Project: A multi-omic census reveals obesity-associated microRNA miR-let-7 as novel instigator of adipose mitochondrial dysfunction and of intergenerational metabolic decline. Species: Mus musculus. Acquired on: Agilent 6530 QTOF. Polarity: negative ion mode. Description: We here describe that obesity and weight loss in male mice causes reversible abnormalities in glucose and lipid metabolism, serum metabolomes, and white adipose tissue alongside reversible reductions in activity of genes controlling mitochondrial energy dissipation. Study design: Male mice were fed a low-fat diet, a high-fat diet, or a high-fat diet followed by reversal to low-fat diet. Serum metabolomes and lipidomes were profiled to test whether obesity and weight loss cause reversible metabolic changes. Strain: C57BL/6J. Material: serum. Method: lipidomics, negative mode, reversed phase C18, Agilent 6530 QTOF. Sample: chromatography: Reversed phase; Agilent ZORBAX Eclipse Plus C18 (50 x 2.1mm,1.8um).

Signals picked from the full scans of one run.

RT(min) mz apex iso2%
11.69 483.135 1.1e3 -
11.70 100.999 2.2e3 -
11.70 150.997 1.2e3 -
11.71 113.071 2.6e3 -
11.71 374.996 2.1e3 -
11.71 253.032 2.0e3 -
11.71 179.056 1.2e3 -
11.71 489.285 1.1e3 -
11.71 202.030 1.1e3 -
11.71 1031.005 1.2e3 -
11.71 581.391 1.1e3 -
11.72 725.000 1.4e3 -
11.72 270.090 1.1e3 -
11.73 225.998 1.3e3 -
11.73 1119.012 1.1e3 -
11.74 217.121 2.3e3 -
11.74 301.009 1.5e3 -
11.75 449.007 2.0e3 -
11.75 220.999 1.6e3 -
11.75 203.100 1.1e3 -
11.75 340.124 1.3e3 -
11.75 469.277 1.2e3 -
11.75 704.007 1.1e3 -
11.75 397.224 1.1e3 -
11.76 441.254 1.2e3 -
11.76 374.018 1.1e3 -
11.77 202.033 1.3e3 -
11.78 469.200 2.1e3 -
11.78 146.969 1.3e3 -
11.79 309.174 1.9e3 -
11.79 478.994 1.2e3 -
11.80 888.997 1.2e3 -
11.80 198.034 1.1e3 -
11.80 288.013 2.7e3 -
11.80 423.131 1.2e3 -
11.80 404.995 1.1e3 -
11.83 101.001 2.2e3 -
11.83 855.001 1.7e3 -
11.83 522.996 1.6e3 -
11.83 381.225 1.3e3 -
11.83 1094.980 1.1e3 -
11.83 401.130 1.1e3 -
11.84 745.022 1.4e3 -
11.85 225.023 2.0e3 -
11.85 440.997 1.9e3 -
11.85 464.139 1.2e3 -
11.85 711.017 1.1e3 -
11.86 633.233 1.1e3 -
11.88 587.002 2.4e3 -
11.88 657.016 1.1e3 -
11.89 551.216 1.6e3 -
11.89 238.998 1.4e3 -
11.90 198.976 1.9e3 -
11.90 240.979 1.9e3 -
11.90 636.013 1.2e3 -
11.90 447.018 2.7e3 -
11.90 100.999 2.5e3 -
11.90 469.199 1.7e3 -
11.90 142.116 1.3e3 -
11.90 454.117 1.2e3 -
11.90 169.061 1.1e3 -
11.91 101.018 1.9e3 -
11.91 376.099 1.5e3 -
11.91 382.131 1.3e3 -
11.91 138.021 1.1e3 -
11.92 159.077 2.3e3 -
11.92 379.084 1.1e3 -
11.93 523.004 1.6e3 -
11.93 636.007 1.1e3 -
11.94 375.178 1.6e3 -
11.94 337.231 1.3e3 -
11.94 195.083 1.1e3 -
11.95 203.030 2.0e3 -
11.95 553.031 1.7e3 -
11.95 219.008 1.2e3 -
11.95 269.246 1.2e3 -
11.95 1043.036 1.8e3 -
11.95 520.962 1.6e3 -
11.95 192.959 1.3e3 -
11.95 102.934 1.2e3 -
11.95 930.985 1.1e3 -
11.96 865.023 1.3e3 -
11.96 469.280 1.2e3 -
11.96 146.972 1.1e3 -
11.96 241.216 1.1e3 -
11.97 101.002 2.3e3 -
11.97 531.005 1.8e3 -
11.97 693.011 1.4e3 -
11.97 142.117 1.4e3 -
11.97 415.306 1.2e3 -
11.97 568.997 1.1e3 -
11.98 155.001 3.1e3 -
11.98 341.110 2.1e3 -
11.98 297.081 1.4e3 -
11.98 219.004 1.1e3 -
11.99 867.008 2.1e3 -
11.99 202.030 1.2e3 -
11.99 850.995 1.2e3 -
12.00 155.028 1.8e3 -
12.00 359.184 1.1e3 -
